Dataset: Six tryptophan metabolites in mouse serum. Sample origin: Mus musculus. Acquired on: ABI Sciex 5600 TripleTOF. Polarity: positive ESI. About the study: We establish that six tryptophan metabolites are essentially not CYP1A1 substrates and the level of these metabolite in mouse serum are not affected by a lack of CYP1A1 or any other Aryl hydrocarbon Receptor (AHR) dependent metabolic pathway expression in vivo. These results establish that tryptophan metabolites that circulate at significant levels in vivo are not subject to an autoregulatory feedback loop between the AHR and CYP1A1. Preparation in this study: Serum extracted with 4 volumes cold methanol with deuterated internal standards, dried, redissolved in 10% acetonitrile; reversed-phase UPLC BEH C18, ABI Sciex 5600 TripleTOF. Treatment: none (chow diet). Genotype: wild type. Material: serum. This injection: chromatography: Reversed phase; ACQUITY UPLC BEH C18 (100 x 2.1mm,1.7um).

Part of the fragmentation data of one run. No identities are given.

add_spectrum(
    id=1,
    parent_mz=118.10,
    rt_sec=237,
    data=[
    (55.9340, 18),
    (58.0653, 100),
    (59.0722, 25),
    (71.9292, 19),
    (72.9370, 45),
    (76.9316, 4),
    (89.9397, 11)
]
)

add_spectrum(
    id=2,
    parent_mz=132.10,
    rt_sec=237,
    data=[
    (55.9354, 25),
    (62.9291, 11),
    (71.9274, 12),
    (72.9369, 34),
    (73.9414, 7),
    (86.0999, 10),
    (89.9388, 5),
    (90.9023, 100),
    (90.9387, 9),
    (90.9577, 5),
    (113.9568, 14),
    (117.0560, 4)
]
)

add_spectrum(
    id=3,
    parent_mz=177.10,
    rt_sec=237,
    data=[
    (55.9324, 36),
    (57.9362, 12),
    (65.0374, 33),
    (71.9247, 9),
    (71.9340, 13),
    (72.9361, 35),
    (77.0387, 18),
    (78.9834, 14),
    (91.0533, 10),
    (96.9584, 20),
    (117.0583, 11),
    (117.9335, 11),
    (135.9341, 44),
    (149.0247, 100)
]
)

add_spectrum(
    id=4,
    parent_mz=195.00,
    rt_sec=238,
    data=[
    (51.0212, 16),
    (55.9333, 33),
    (77.0367, 20),
    (107.0862, 23),
    (121.0231, 37),
    (121.0922, 49),
    (133.0847, 13),
    (135.0960, 26),
    (136.0507, 46),
    (137.1323, 39),
    (149.0755, 27),
    (163.0745, 100),
    (177.0936, 45)
]
)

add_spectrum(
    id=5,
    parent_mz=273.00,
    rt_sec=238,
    data=[
    (273.1276, 49),
    (273.1614, 88),
    (273.1780, 100)
]
)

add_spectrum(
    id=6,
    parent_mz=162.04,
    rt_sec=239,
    data=[
    (55.9341, 6),
    (58.0646, 12),
    (70.0639, 10),
    (73.0294, 100),
    (85.0302, 10),
    (116.0710, 27)
]
)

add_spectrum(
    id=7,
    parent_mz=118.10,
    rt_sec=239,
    data=[
    (55.9340, 17),
    (58.0649, 100),
    (59.0734, 19),
    (71.9300, 15),
    (72.9366, 30),
    (89.9405, 8)
]
)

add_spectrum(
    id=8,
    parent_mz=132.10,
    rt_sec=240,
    data=[
    (55.9337, 23),
    (61.9290, 8),
    (62.9258, 9),
    (67.9818, 5),
    (71.9250, 11),
    (72.9373, 43),
    (73.9370, 23),
    (86.0946, 20),
    (89.9400, 4),
    (90.9025, 100),
    (90.9495, 10),
    (103.9542, 6),
    (113.9564, 7)
]
)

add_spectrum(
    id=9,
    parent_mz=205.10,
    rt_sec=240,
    data=[
    (91.0531, 23),
    (115.0535, 74),
    (117.0563, 57),
    (118.0657, 100),
    (130.0669, 42),
    (132.0814, 29),
    (142.0645, 24),
    (143.0718, 46),
    (144.0836, 42),
    (146.0591, 84),
    (159.0853, 22),
    (163.9550, 28),
    (188.0706, 56),
    (191.9642, 24)
]
)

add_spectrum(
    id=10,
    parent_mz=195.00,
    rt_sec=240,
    data=[
    (93.0636, 7),
    (94.0698, 14),
    (121.0807, 28),
    (149.0750, 100),
    (167.0872, 4),
    (177.0686, 11)
]
)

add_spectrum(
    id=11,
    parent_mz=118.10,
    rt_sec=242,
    data=[
    (55.9336, 16),
    (58.0647, 100),
    (59.0729, 20),
    (71.9299, 9),
    (72.9369, 40),
    (76.9304, 4),
    (89.9395, 14)
]
)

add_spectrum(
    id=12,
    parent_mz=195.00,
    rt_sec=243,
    data=[
    (93.0633, 12),
    (94.0696, 17),
    (121.0801, 40),
    (149.0754, 100),
    (167.0859, 7),
    (177.0703, 13)
]
)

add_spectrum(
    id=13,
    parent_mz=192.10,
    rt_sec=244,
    data=[
    (65.0392, 4),
    (91.0534, 11),
    (117.0563, 13),
    (118.0637, 12),
    (119.0484, 8),
    (128.0474, 4),
    (146.0596, 100)
]
)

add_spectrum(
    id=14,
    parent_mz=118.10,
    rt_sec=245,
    data=[
    (55.9346, 19),
    (58.0645, 100),
    (59.0730, 26),
    (59.9283, 4),
    (71.9280, 10),
    (72.9370, 44),
    (76.9290, 4),
    (89.9411, 13)
]
)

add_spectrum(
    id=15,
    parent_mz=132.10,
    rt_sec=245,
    data=[
    (55.9340, 21),
    (62.9286, 11),
    (71.9304, 9),
    (72.9290, 11),
    (72.9360, 20),
    (73.9376, 12),
    (77.0442, 11),
    (86.0935, 18),
    (90.9023, 100),
    (103.9566, 4)
]
)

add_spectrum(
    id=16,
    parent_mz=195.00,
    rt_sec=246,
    data=[
    (66.0418, 3),
    (93.0633, 14),
    (94.0692, 20),
    (121.0807, 42),
    (149.0757, 100),
    (167.0867, 8),
    (177.0711, 14)
]
)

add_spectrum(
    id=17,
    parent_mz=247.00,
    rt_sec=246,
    data=[
    (72.9417, 7),
    (146.0560, 29),
    (146.0674, 38),
    (164.9610, 20),
    (172.8598, 21),
    (200.9949, 45),
    (203.0041, 34),
    (205.9849, 69),
    (246.9963, 100)
]
)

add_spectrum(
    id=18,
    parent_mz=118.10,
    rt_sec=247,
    data=[
    (55.9344, 20),
    (58.0656, 100),
    (59.0733, 17),
    (71.9284, 13),
    (72.0815, 3),
    (72.9359, 36),
    (76.9296, 3),
    (89.9424, 6)
]
)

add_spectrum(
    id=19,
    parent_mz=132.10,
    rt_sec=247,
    data=[
    (55.9351, 23),
    (62.9295, 26),
    (67.0571, 8),
    (71.9282, 18),
    (72.9358, 54),
    (73.9387, 23),
    (86.0951, 75),
    (89.9409, 13),
    (90.9039, 100),
    (90.9387, 18),
    (113.9650, 5)
]
)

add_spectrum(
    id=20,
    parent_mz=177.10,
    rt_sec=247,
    data=[
    (55.9334, 23),
    (71.9303, 9),
    (72.9375, 43),
    (93.0637, 10),
    (94.0795, 10),
    (94.9014, 10),
    (117.9341, 53),
    (121.0253, 26),
    (121.0890, 8),
    (121.0971, 19),
    (149.0233, 44),
    (149.0746, 100),
    (149.0902, 25),
    (177.1012, 41)
]
)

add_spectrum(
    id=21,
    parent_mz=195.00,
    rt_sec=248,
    data=[
    (93.0632, 11),
    (94.0693, 15),
    (121.0805, 36),
    (149.0756, 100),
    (167.0852, 6),
    (177.0705, 10)
]
)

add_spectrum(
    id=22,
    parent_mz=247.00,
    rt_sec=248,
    data=[
    (123.0806, 14),
    (167.0633, 100),
    (211.0556, 54),
    (229.0308, 9),
    (229.0607, 28),
    (229.0746, 66)
]
)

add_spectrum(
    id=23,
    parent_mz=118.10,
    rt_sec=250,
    data=[
    (55.0553, 5),
    (55.9354, 18),
    (56.0487, 3),
    (58.0660, 100),
    (59.0738, 18),
    (71.9292, 13),
    (72.0812, 15),
    (72.9367, 37),
    (91.0525, 4)
]
)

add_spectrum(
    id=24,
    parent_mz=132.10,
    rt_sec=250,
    data=[
    (55.9329, 52),
    (56.9324, 15),
    (56.9662, 13),
    (62.9291, 19),
    (71.9294, 8),
    (72.9354, 65),
    (73.9376, 29),
    (77.0418, 17),
    (86.0958, 33),
    (89.0373, 8),
    (89.9397, 13),
    (90.0515, 19),
    (90.9055, 100),
    (113.9644, 7)
]
)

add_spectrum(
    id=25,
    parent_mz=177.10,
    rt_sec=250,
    data=[
    (55.9353, 94),
    (72.9331, 21),
    (72.9400, 45),
    (77.0397, 22),
    (91.0523, 43),
    (93.0725, 71),
    (96.9599, 73),
    (107.0846, 34),
    (115.0535, 40),
    (117.9354, 93),
    (149.0263, 50),
    (149.0797, 100),
    (160.0725, 67),
    (177.1010, 33)
]
)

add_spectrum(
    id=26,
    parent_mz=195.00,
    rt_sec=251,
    data=[
    (66.0416, 3),
    (93.0629, 9),
    (94.0692, 13),
    (121.0805, 33),
    (149.0753, 100),
    (167.0869, 4),
    (177.0709, 9)
]
)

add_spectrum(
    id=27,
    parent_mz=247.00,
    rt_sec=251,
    data=[
    (148.0603, 43),
    (167.0680, 70),
    (170.0688, 23),
    (202.1311, 25),
    (229.0532, 100),
    (229.0690, 53),
    (230.0777, 27)
]
)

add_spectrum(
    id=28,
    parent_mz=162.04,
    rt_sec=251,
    data=[
    (55.9336, 5),
    (57.9327, 6),
    (58.0683, 7),
    (60.0822, 6),
    (70.0637, 12),
    (73.0282, 100),
    (106.0632, 3),
    (116.0449, 12),
    (116.0722, 28),
    (126.9672, 9),
    (144.0466, 15)
]
)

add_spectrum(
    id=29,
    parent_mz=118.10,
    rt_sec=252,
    data=[
    (55.0562, 9),
    (55.9340, 15),
    (58.0654, 100),
    (59.0731, 19),
    (71.9288, 26),
    (72.0819, 17),
    (72.9366, 52),
    (76.9314, 4),
    (89.9403, 15)
]
)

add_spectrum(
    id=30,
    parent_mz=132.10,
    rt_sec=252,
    data=[
    (55.9344, 15),
    (56.9378, 5),
    (62.9295, 7),
    (67.9371, 4),
    (71.9289, 24),
    (72.9365, 57),
    (73.9380, 24),
    (77.0397, 5),
    (77.0460, 5),
    (86.0989, 11),
    (89.9441, 3),
    (90.9018, 100),
    (90.9390, 26),
    (113.9575, 14)
]
)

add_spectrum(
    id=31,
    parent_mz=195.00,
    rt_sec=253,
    data=[
    (66.0415, 4),
    (93.0635, 9),
    (94.0697, 14),
    (121.0801, 28),
    (149.0747, 100),
    (167.0836, 8),
    (177.0690, 13)
]
)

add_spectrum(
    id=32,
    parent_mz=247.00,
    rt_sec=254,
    data=[
    (132.0803, 12),
    (142.0634, 27),
    (156.0794, 26),
    (160.0756, 9),
    (170.0569, 27),
    (184.0744, 9),
    (184.0853, 37),
    (212.0719, 43),
    (228.9905, 16),
    (229.0034, 31),
    (230.0815, 100)
]
)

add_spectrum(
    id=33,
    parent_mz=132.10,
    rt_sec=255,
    data=[
    (55.0210, 8),
    (55.9346, 29),
    (56.9375, 16),
    (56.9436, 6),
    (62.9278, 15),
    (72.9384, 46),
    (73.9369, 12),
    (82.9619, 5),
    (86.0981, 31),
    (89.9384, 7),
    (90.9045, 100),
    (90.9421, 7),
    (113.9619, 16),
    (117.0544, 8)
]
)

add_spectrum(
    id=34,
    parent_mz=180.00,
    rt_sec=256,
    data=[
    (134.0561, 100)
]
)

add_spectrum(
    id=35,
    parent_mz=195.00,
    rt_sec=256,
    data=[
    (93.0610, 7),
    (93.0683, 4),
    (94.0691, 14),
    (121.0812, 37),
    (139.1226, 5),
    (149.0756, 100),
    (149.1050, 3),
    (167.0875, 7),
    (177.0706, 10)
]
)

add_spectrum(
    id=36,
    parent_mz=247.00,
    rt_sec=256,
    data=[
    (115.0534, 10),
    (142.0634, 29),
    (156.0804, 24),
    (170.0577, 20),
    (170.0677, 9),
    (176.1246, 7),
    (184.0761, 16),
    (188.9697, 7),
    (212.0700, 100),
    (229.0468, 8),
    (230.0697, 16),
    (230.0846, 75),
    (230.1419, 8),
    (245.0017, 9)
]
)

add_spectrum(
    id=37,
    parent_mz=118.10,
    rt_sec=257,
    data=[
    (55.9338, 14),
    (56.9406, 7),
    (58.0649, 100),
    (59.0726, 21),
    (59.9299, 3),
    (71.9295, 14),
    (72.0796, 4),
    (72.9376, 37),
    (76.9282, 3),
    (89.9408, 13)
]
)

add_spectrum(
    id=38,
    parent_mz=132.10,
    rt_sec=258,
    data=[
    (55.9335, 15),
    (56.9361, 4),
    (62.9301, 16),
    (71.9293, 5),
    (72.9365, 56),
    (73.9373, 16),
    (86.0952, 19),
    (90.9035, 100),
    (90.9406, 4),
    (113.9580, 5)
]
)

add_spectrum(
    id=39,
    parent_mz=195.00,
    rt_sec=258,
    data=[
    (66.0424, 9),
    (93.0620, 12),
    (94.0678, 8),
    (121.0793, 39),
    (149.0764, 100),
    (167.0870, 6),
    (167.1159, 4),
    (177.0643, 6)
]
)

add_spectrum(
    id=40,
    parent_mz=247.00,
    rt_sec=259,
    data=[
    (130.0664, 17),
    (156.0830, 57),
    (161.0437, 19),
    (188.0676, 42),
    (188.9688, 42),
    (189.0677, 84),
    (212.0691, 100),
    (230.0757, 93)
]
)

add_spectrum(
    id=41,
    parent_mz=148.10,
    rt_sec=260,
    data=[
    (61.9276, 62),
    (62.9344, 62),
    (65.0361, 42),
    (91.0537, 75),
    (92.0525, 100),
    (130.0408, 30)
]
)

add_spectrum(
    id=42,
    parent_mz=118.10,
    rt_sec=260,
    data=[
    (55.9337, 11),
    (58.0655, 100),
    (59.0739, 24),
    (71.9294, 13),
    (72.9380, 35),
    (76.9345, 5)
]
)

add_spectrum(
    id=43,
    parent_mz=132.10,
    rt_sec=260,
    data=[
    (55.9339, 18),
    (56.9331, 6),
    (62.9297, 19),
    (71.9288, 18),
    (72.9369, 43),
    (73.9364, 18),
    (86.0948, 6),
    (89.9402, 4),
    (90.9036, 100),
    (90.9375, 5),
    (113.9623, 8),
    (117.0562, 4)
]
)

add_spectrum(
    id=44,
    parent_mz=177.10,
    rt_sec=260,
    data=[
    (55.9338, 84),
    (56.9448, 14),
    (65.0411, 17),
    (71.9283, 33),
    (72.9370, 100),
    (89.9391, 26),
    (91.0585, 22),
    (96.9623, 54),
    (115.0531, 15),
    (116.9293, 59),
    (117.9340, 71),
    (135.9289, 21),
    (149.0207, 62),
    (160.0673, 35)
]
)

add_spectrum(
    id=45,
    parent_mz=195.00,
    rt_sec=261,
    data=[
    (66.0378, 6),
    (77.0412, 5),
    (93.0651, 23),
    (94.0713, 11),
    (108.0487, 8),
    (114.9631, 7),
    (121.0799, 35),
    (136.0470, 11),
    (149.0758, 100),
    (152.0657, 5),
    (163.0744, 5),
    (177.0868, 7)
]
)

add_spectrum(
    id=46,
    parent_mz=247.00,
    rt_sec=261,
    data=[
    (144.0777, 100),
    (229.0734, 42)
]
)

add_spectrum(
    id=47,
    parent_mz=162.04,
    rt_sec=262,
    data=[
    (70.0659, 29),
    (73.0280, 100),
    (82.0164, 6),
    (89.0446, 6),
    (99.9663, 4),
    (103.0399, 10),
    (104.0549, 4),
    (116.0502, 17),
    (116.0732, 56),
    (134.0579, 11),
    (144.0465, 19),
    (144.0641, 8)
]
)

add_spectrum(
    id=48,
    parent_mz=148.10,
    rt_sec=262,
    data=[
    (51.0201, 31),
    (61.9279, 34),
    (65.0453, 88),
    (120.0473, 96),
    (130.0384, 100)
]
)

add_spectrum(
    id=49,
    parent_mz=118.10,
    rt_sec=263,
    data=[
    (55.9345, 11),
    (58.0650, 100),
    (59.0727, 19),
    (59.9314, 3),
    (71.9286, 26),
    (72.9367, 33),
    (76.9301, 7),
    (89.9390, 8)
]
)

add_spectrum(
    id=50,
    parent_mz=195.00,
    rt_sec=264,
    data=[
    (55.0180, 3),
    (56.9369, 3),
    (79.0558, 7),
    (91.0545, 15),
    (94.0630, 9),
    (107.0531, 5),
    (121.0821, 30),
    (121.0942, 8),
    (134.0250, 16),
    (135.0192, 7),
    (135.0430, 5),
    (135.0523, 5),
    (135.0843, 9),
    (149.0750, 100)
]
)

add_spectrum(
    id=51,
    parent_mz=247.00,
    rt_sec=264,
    data=[
    (137.0627, 61),
    (205.9822, 100),
    (229.1310, 79)
]
)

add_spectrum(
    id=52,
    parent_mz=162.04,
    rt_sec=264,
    data=[
    (57.9386, 13),
    (70.0639, 22),
    (73.0282, 100),
    (82.0125, 4),
    (103.0408, 7),
    (116.0692, 44)
]
)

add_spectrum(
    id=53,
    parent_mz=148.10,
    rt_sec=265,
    data=[
    (65.0396, 53),
    (100.0905, 26),
    (103.0609, 53),
    (118.0667, 57),
    (120.0487, 100),
    (120.0798, 57),
    (132.0833, 90)
]
)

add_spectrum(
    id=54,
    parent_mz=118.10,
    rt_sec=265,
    data=[
    (55.9343, 13),
    (58.0648, 100),
    (59.0732, 21),
    (59.9295, 5),
    (71.9287, 23),
    (72.9366, 34),
    (89.9377, 11)
]
)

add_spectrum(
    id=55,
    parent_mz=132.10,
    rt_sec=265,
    data=[
    (55.9347, 21),
    (56.9339, 5),
    (62.9289, 6),
    (71.9291, 11),
    (72.9355, 38),
    (73.9368, 20),
    (86.0967, 10),
    (89.9407, 5),
    (90.9049, 100),
    (90.9386, 7),
    (113.9573, 15),
    (117.0543, 5)
]
)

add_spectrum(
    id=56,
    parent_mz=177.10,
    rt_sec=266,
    data=[
    (55.9332, 51),
    (56.9438, 20),
    (65.0373, 22),
    (71.9275, 17),
    (72.9362, 100),
    (94.8987, 33),
    (96.9644, 20),
    (115.0524, 29),
    (117.9363, 94),
    (129.0679, 15),
    (130.0609, 15),
    (135.9234, 36),
    (149.0246, 66),
    (160.0825, 43)
]
)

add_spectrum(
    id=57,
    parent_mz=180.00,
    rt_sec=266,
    data=[
    (73.0277, 100)
]
)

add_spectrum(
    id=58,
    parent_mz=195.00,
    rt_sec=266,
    data=[
    (56.9320, 12),
    (93.0602, 15),
    (108.0540, 12),
    (121.0863, 34),
    (121.1036, 13),
    (149.0781, 100),
    (177.0771, 23),
    (177.0878, 15)
]
)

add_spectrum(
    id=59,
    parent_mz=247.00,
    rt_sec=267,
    data=[
    (73.0301, 54),
    (142.9621, 57),
    (170.9950, 62),
    (188.9659, 87),
    (230.1043, 24),
    (246.9975, 100)
]
)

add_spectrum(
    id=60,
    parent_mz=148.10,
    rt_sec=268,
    data=[
    (51.0235, 5),
    (56.0535, 11),
    (61.9279, 21),
    (65.0388, 49),
    (77.0420, 20),
    (91.0557, 15),
    (92.0511, 36),
    (106.0673, 16),
    (120.0565, 100),
    (130.0310, 9)
]
)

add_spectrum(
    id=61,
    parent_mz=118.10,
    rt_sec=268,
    data=[
    (55.9330, 15),
    (56.0483, 4),
    (58.0650, 100),
    (59.0724, 27),
    (59.9296, 4),
    (71.9284, 12),
    (72.0781, 4),
    (72.9362, 36),
    (76.9331, 7),
    (89.9386, 7)
]
)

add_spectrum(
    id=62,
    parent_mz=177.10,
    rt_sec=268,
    data=[
    (55.9344, 22),
    (59.9332, 42),
    (65.0372, 55),
    (71.9299, 21),
    (72.9375, 100),
    (77.0414, 36),
    (91.0557, 55),
    (94.9012, 40),
    (117.9349, 40),
    (135.9225, 29),
    (149.0145, 20),
    (149.0237, 62),
    (158.9592, 52),
    (177.1007, 33)
]
)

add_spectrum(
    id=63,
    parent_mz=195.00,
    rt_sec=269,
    data=[
    (72.9354, 3),
    (77.0400, 18),
    (91.0644, 4),
    (94.0704, 28),
    (94.0807, 12),
    (107.0464, 32),
    (121.0793, 34),
    (149.0743, 100),
    (151.0559, 5),
    (163.0742, 5),
    (167.0639, 16),
    (177.0707, 35)
]
)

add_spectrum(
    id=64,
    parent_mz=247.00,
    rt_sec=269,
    data=[
    (59.0701, 6),
    (60.0784, 4),
    (85.0296, 100),
    (86.0307, 46),
    (144.1026, 3),
    (159.0579, 7),
    (162.0439, 9),
    (187.0942, 7),
    (188.0978, 37),
    (228.8938, 8)
]
)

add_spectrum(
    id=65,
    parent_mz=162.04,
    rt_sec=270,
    data=[
    (57.9343, 10),
    (73.0287, 100),
    (82.0117, 3),
    (92.0504, 5),
    (116.0416, 8),
    (116.0633, 3),
    (116.0746, 18)
]
)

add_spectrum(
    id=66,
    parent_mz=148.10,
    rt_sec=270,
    data=[
    (55.9328, 23),
    (65.0406, 17),
    (75.0260, 54),
    (84.0484, 57),
    (92.0490, 10),
    (92.0632, 20),
    (120.0775, 34),
    (130.0261, 100)
]
)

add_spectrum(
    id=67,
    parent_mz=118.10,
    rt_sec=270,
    data=[
    (55.9347, 19),
    (57.9375, 4),
    (58.0644, 100),
    (59.0724, 26),
    (71.9287, 16),
    (72.9363, 44),
    (76.9285, 3),
    (89.9395, 8)
]
)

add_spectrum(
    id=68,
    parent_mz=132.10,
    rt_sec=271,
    data=[
    (55.9339, 32),
    (56.9342, 8),
    (58.0643, 4),
    (62.9292, 5),
    (62.9404, 5),
    (71.9313, 10),
    (72.9347, 28),
    (73.9366, 37),
    (77.0370, 14),
    (86.0952, 14),
    (89.9393, 24),
    (90.9027, 100),
    (113.9614, 5),
    (117.0580, 6)
]
)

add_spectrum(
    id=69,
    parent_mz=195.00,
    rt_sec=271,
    data=[
    (77.0383, 14),
    (81.0704, 5),
    (93.0573, 47),
    (94.0684, 16),
    (121.0632, 6),
    (121.0803, 36),
    (121.9773, 12),
    (149.0750, 100),
    (163.0698, 14),
    (163.0830, 31),
    (165.0622, 14),
    (166.7914, 28),
    (177.0933, 22),
    (177.1525, 29)
]
)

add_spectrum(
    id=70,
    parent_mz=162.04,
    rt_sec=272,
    data=[
    (63.0254, 10),
    (70.0668, 16),
    (73.0284, 100),
    (89.0375, 21),
    (116.0478, 8),
    (116.0659, 26),
    (144.0423, 20),
    (144.0710, 6)
]
)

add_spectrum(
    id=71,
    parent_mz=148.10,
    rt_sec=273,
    data=[
    (61.9262, 78),
    (102.0325, 100),
    (132.0794, 76)
]
)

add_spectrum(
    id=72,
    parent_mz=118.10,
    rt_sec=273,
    data=[
    (55.9348, 9),
    (58.0646, 100),
    (59.0714, 19),
    (71.9290, 13),
    (72.9367, 34),
    (76.9305, 6),
    (89.9383, 6)
]
)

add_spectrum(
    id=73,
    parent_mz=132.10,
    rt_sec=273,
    data=[
    (50.0168, 4),
    (55.9352, 26),
    (56.9347, 10),
    (62.9281, 17),
    (71.9307, 17),
    (72.9358, 40),
    (73.9373, 21),
    (77.0390, 9),
    (86.0886, 4),
    (89.9392, 10),
    (90.9024, 100),
    (90.9373, 13),
    (113.9551, 10),
    (114.9677, 3)
]
)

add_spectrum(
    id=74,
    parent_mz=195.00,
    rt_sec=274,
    data=[
    (59.0686, 4),
    (94.0692, 22),
    (121.0284, 20),
    (133.0920, 11),
    (135.0410, 16),
    (135.0820, 5),
    (136.0475, 11),
    (149.0777, 100),
    (163.0716, 41),
    (164.9029, 24),
    (167.0779, 24),
    (177.0686, 19),
    (177.0897, 65)
]
)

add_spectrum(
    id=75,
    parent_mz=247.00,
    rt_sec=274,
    data=[
    (85.0297, 49),
    (188.1028, 97),
    (201.0589, 100),
    (228.8846, 53),
    (229.1110, 53)
]
)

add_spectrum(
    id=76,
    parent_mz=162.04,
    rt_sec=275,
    data=[
    (55.9373, 11),
    (57.0699, 4),
    (70.0660, 7),
    (73.0292, 100),
    (82.0145, 12),
    (89.0391, 21),
    (103.0567, 7),
    (116.0476, 29),
    (116.0718, 26),
    (144.0458, 24),
    (144.0584, 21)
]
)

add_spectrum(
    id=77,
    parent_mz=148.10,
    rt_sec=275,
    data=[
    (55.9343, 63),
    (61.9296, 100),
    (102.9543, 43)
]
)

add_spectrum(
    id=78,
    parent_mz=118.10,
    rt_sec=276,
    data=[
    (55.9341, 14),
    (58.0647, 100),
    (59.0733, 24),
    (59.9278, 5),
    (71.9293, 15),
    (72.9368, 49),
    (89.9386, 9)
]
)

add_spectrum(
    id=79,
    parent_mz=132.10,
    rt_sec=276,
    data=[
    (51.0235, 15),
    (55.9348, 20),
    (56.9370, 6),
    (62.9296, 9),
    (71.9305, 16),
    (72.9344, 37),
    (73.9367, 15),
    (77.0407, 7),
    (86.0989, 16),
    (89.9412, 4),
    (90.9030, 100),
    (90.9378, 11),
    (103.9548, 5)
]
)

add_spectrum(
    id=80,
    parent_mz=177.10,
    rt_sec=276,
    data=[
    (55.9331, 45),
    (56.9431, 25),
    (71.9292, 17),
    (72.9385, 100),
    (79.0564, 24),
    (89.0414, 25),
    (91.0499, 19),
    (94.8993, 74),
    (96.9628, 39),
    (117.9388, 22),
    (128.9519, 23),
    (145.0351, 48),
    (149.0255, 97),
    (159.0788, 17)
]
)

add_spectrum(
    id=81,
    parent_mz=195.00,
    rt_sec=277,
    data=[
    (65.0363, 60),
    (77.0407, 26),
    (91.0528, 100),
    (107.0482, 21),
    (117.0686, 32),
    (121.0771, 16),
    (131.0901, 23),
    (135.0394, 70),
    (136.0432, 76),
    (149.0804, 73),
    (149.0953, 98),
    (159.0818, 69),
    (177.0918, 13),
    (177.1622, 53)
]
)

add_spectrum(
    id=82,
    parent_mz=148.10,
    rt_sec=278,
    data=[
    (52.0181, 20),
    (84.0428, 100),
    (92.0466, 39),
    (120.0748, 67)
]
)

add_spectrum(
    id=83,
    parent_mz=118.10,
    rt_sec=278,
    data=[
    (55.9354, 18),
    (57.9356, 5),
    (58.0652, 100),
    (59.0730, 22),
    (71.9294, 14),
    (72.0812, 4),
    (72.9360, 38),
    (76.9336, 5),
    (89.9386, 12)
]
)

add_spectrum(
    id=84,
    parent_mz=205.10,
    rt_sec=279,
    data=[
    (91.0552, 26),
    (115.0555, 47),
    (117.0577, 39),
    (117.0735, 24),
    (118.0641, 42),
    (118.0765, 27),
    (131.9626, 31),
    (140.0527, 26),
    (143.0677, 49),
    (144.0801, 53),
    (146.0614, 100),
    (170.0623, 21),
    (187.0331, 30),
    (188.0708, 75)
]
)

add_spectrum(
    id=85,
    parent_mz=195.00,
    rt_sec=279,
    data=[
    (59.9282, 7),
    (63.0241, 10),
    (67.0453, 21),
    (77.0398, 23),
    (79.0566, 39),
    (95.0514, 25),
    (115.0525, 19),
    (131.0836, 25),
    (135.0442, 15),
    (149.0741, 37),
    (163.0767, 100),
    (167.0788, 17),
    (177.0597, 17),
    (177.0907, 29)
]
)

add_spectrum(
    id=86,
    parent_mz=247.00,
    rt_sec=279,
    data=[
    (57.0341, 4),
    (57.0708, 7),
    (60.0805, 8),
    (85.0277, 100),
    (85.0639, 5),
    (86.0316, 42),
    (145.1022, 8),
    (187.0956, 19),
    (188.0995, 46),
    (188.1221, 4),
    (220.0734, 5)
]
)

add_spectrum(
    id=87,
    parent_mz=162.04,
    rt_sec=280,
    data=[
    (55.9337, 3),
    (69.0655, 4),
    (70.0674, 12),
    (73.0286, 100),
    (74.0688, 5),
    (77.0393, 31),
    (105.0334, 34),
    (105.0457, 5),
    (108.0207, 5),
    (116.0689, 13),
    (116.0784, 3),
    (144.0650, 4)
]
)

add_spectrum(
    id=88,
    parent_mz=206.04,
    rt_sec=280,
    data=[
    (55.9335, 34),
    (91.0538, 86),
    (124.0888, 100),
    (146.0694, 72),
    (176.0796, 79)
]
)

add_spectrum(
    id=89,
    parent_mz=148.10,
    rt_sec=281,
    data=[
    (51.0209, 36),
    (51.0301, 9),
    (65.0350, 51),
    (75.0251, 49),
    (77.0384, 11),
    (84.0459, 34),
    (120.0435, 14),
    (130.0302, 100)
]
)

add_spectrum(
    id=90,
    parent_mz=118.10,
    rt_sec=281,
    data=[
    (55.9340, 15),
    (58.0654, 100),
    (59.0722, 18),
    (71.9294, 24),
    (72.9369, 39),
    (89.9380, 13)
]
)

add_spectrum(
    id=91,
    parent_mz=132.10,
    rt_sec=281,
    data=[
    (50.0149, 9),
    (51.0240, 32),
    (55.9325, 9),
    (61.9301, 7),
    (71.9278, 8),
    (72.9359, 46),
    (73.9375, 21),
    (77.0386, 100),
    (89.9371, 6),
    (90.9023, 82),
    (90.9390, 8),
    (104.0518, 15),
    (105.0334, 13),
    (113.9609, 15)
]
)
